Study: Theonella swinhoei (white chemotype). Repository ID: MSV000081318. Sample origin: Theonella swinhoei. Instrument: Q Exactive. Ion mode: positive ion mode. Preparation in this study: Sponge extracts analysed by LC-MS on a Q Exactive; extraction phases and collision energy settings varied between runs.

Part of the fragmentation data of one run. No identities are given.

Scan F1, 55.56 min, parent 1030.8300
439.2025:21 495.2654:95 496.2683:30 551.3282:42 552.3312:16 591.3596:17 607.3904:10 647.4220:100 648.4247:44 664.3177:10 689.9147:48 690.4153:56 690.9163:31 691.4169:13 720.3802:19 735.3826:68 736.3856:37 737.3859:13

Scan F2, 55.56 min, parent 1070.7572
383.1403:7 439.2029:36 440.2062:9 495.2655:100 496.2687:33 497.2716:4 551.3282:23 552.3314:9

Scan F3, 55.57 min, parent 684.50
327.0785:4 383.1405:3 384.1440:5 439.2029:10 440.2059:21 441.2094:19 442.2137:3 446.3836:4 495.2657:22 496.2689:80 497.2719:100 498.2745:17 551.3282:6 552.3321:29 553.3348:48 554.3374:10 608.3936:4 609.3981:11

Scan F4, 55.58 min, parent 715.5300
157.1223:20 168.0784:24 175.1329:50 227.2004:100 228.2041:11 233.1744:23 236.1487:9 327.0784:9 439.2035:9 475.3830:11 495.2657:18 575.5024:17 647.4229:27 648.4269:19 682.9274:26 683.4308:21 683.9317:13 713.6118:15

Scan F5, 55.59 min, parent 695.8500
157.1223:37 175.1328:85 184.0733:48 227.2007:12 233.1744:41 439.2024:29 440.2057:22 455.1978:26 495.2652:99 496.2687:100 497.2722:28 511.2604:46 512.2640:16 551.3283:48 552.3315:45 553.3358:11 567.3229:17 607.3901:12

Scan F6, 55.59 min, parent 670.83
157.1222:11 167.0553:5 175.1329:26 223.0635:18 224.0641:6 225.0426:12 226.0433:4 227.2003:100 233.1744:12 299.0610:8 300.0619:4 359.0279:4 432.3682:8 446.3835:21 447.3880:6 498.2747:4 499.2772:7 500.2800:6

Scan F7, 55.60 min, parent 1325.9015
327.0771:6 383.1402:17 384.1435:4 439.2027:56 440.2061:13 495.2653:100 496.2686:27 551.3281:12 552.3316:4

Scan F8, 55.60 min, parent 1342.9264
383.1401:7 439.2027:33 440.2060:8 495.2653:100 496.2684:29 551.3280:28 552.3312:9 607.3911:4

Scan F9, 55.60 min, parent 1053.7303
147.1168:4 149.0233:100 150.0266:8 167.0338:7 383.1401:5 439.2027:17 440.2054:5 495.2652:32 496.2686:11 551.3268:4 647.4207:3

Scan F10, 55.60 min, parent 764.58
175.1329:3 184.0733:100 185.0768:8 327.0779:5 383.1411:4 439.2024:11 440.2050:4 495.2654:38 496.2684:14 551.3282:15 552.3308:7 607.3902:6 647.4202:4 663.4537:5 664.3273:3 718.3907:5 719.3937:3

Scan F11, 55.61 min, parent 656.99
157.1222:30 159.1379:8 173.1174:5 175.1329:75 176.1364:7 227.2003:100 228.2038:13 233.1746:32 234.1784:5 251.1854:5 291.2162:8 309.2258:4 309.2784:10 349.2568:4 367.2681:5 439.2031:4 447.2914:4 495.2649:6

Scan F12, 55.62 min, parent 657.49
157.1224:32 159.1380:7 175.1329:70 176.1362:8 227.2005:100 228.2039:18 233.1747:31 251.1853:6 291.2153:7 309.2783:8 367.2693:6 389.2512:6 447.2923:6 495.2645:9 505.3328:6 551.3254:5 563.3767:5 621.4160:6

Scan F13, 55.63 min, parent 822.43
227.2005:15 255.2317:10 311.2935:10 439.2025:16 474.1619:9 495.2657:42 496.2693:15 551.3287:18 552.3323:8 662.3181:34 663.3133:16 718.3896:21 719.3734:23 720.3696:11 762.3812:29 763.3787:100 764.3815:51 765.3834:12

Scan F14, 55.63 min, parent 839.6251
117.0913:61 157.1224:20 175.1330:39 227.2005:56 228.2039:14 233.1743:14 311.2941:34 312.2973:20 439.2035:34 495.2658:100 496.2693:33 551.3284:39 552.3320:14 685.4351:13 687.4427:14 718.3840:19 719.3856:13 763.3802:17

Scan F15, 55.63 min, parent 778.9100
175.1327:8 184.0734:12 227.2001:4 327.0776:8 383.1401:9 439.2026:27 440.2054:9 495.2655:100 496.2687:32 497.2715:6 551.3285:48 552.3322:17 607.3917:13 608.3941:5 647.4263:4 663.4505:9 664.4553:5 685.4373:6

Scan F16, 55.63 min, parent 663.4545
57.0707:12 327.0772:16 383.1403:47 384.1445:15 439.2030:100 440.2064:31 441.2094:6 495.2658:85 496.2694:30 497.2724:7 551.3310:3

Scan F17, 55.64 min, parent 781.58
175.1329:10 184.0734:19 233.1743:4 327.0786:7 383.1400:9 439.2032:28 440.2051:7 495.2655:100 496.2690:39 497.2704:6 551.3285:46 552.3318:18 553.3339:4 607.3907:15 608.3943:7 647.4263:4 663.4513:8 664.4525:5

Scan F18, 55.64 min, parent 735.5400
175.1327:5 184.0733:100 185.0768:9 327.0775:5 383.1416:5 439.2031:22 440.2059:5 495.2657:98 496.2690:26 551.3284:41 552.3315:15 607.3918:10 608.3940:4 647.4235:4 663.4523:4

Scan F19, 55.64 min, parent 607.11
157.1224:7 175.1329:15 233.1747:6 327.0768:9 383.1404:24 384.1423:4 439.2027:77 440.2060:23 495.2659:100 496.2687:34 497.2751:5 551.3280:5

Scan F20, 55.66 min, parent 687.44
685.4349:100 687.4412:22

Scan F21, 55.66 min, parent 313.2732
55.0550:20 57.0343:28 57.0707:100 67.0550:19 69.0707:49 71.0863:85 81.0705:43 83.0862:44 85.1018:55 89.0604:30 91.0547:61 95.0861:52 97.1017:30 109.1016:30 121.0649:20 121.1016:13 149.0234:23 225.0424:23

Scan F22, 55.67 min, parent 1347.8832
383.1400:8 384.1433:8 439.2029:29 440.2062:33 441.2093:15 446.3836:5 495.2656:73 496.2688:98 497.2716:54 498.2747:13 551.3283:17 552.3316:28 553.3344:16 554.3373:5 608.3937:4 685.4347:100 686.4379:44 687.4420:7

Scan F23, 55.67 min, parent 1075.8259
91.0580:7 285.0092:7 299.0612:6 383.1401:15 384.1442:5 413.2651:4 439.2028:51 440.2061:20 441.2088:6 495.2654:100 496.2686:49 497.2719:18 498.2744:5 551.3284:13 552.3312:8 553.3345:4 685.4346:42 686.4378:21

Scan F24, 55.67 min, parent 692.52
97.0653:6 97.1017:6 99.0808:10 108.0860:8 109.1016:8 115.0756:28 117.0912:42 157.1223:8 175.1329:13 184.0733:100 439.2024:16 495.2653:55 496.2684:18 551.3284:16 551.5031:13 552.3318:6 647.4200:12 648.4249:6

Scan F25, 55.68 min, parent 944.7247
87.0446:4 89.0602:6 113.0600:4 383.1401:15 384.1437:4 439.2027:57 440.2060:16 495.2653:100 496.2685:33 497.2714:4 551.3281:11 552.3314:4

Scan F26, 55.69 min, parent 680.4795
57.0707:5 59.0499:4 383.1404:15 384.1447:3 439.2025:59 440.2062:16 495.2653:100 496.2688:40 497.2719:5 551.3287:9 552.3300:4

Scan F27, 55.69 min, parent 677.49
191.1427:20 227.2004:9 233.1746:37 283.2629:5 309.2278:7 327.0770:17 383.1401:12 439.2008:26 455.1975:29 495.2654:100 496.2666:9 511.2607:74 551.3280:60 563.3740:8 567.3250:30 607.3917:28 663.4536:17 664.4517:8

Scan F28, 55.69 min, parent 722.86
383.1403:3 439.2029:23 440.2061:5 495.2655:100 496.2685:30 551.3283:39 552.3314:14 607.3911:7

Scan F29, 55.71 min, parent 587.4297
133.0860:16 147.1169:10 149.0234:12 157.1224:37 159.1380:5 175.1329:95 176.1360:6 199.1689:13 227.2006:100 228.2038:78 229.2057:9 233.1747:33 313.2740:8 327.0789:5 353.1807:5 353.6771:5 495.2665:12 563.3732:5

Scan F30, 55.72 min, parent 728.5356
175.1329:16 236.1492:8 311.2577:68 312.2607:13 313.2732:100 314.2766:19 439.2031:8 488.3938:13 495.2654:18 496.2691:12 497.2714:12 549.4871:25 550.4900:10 647.4214:15 689.9142:10 690.4150:12 690.9176:9 726.6227:12
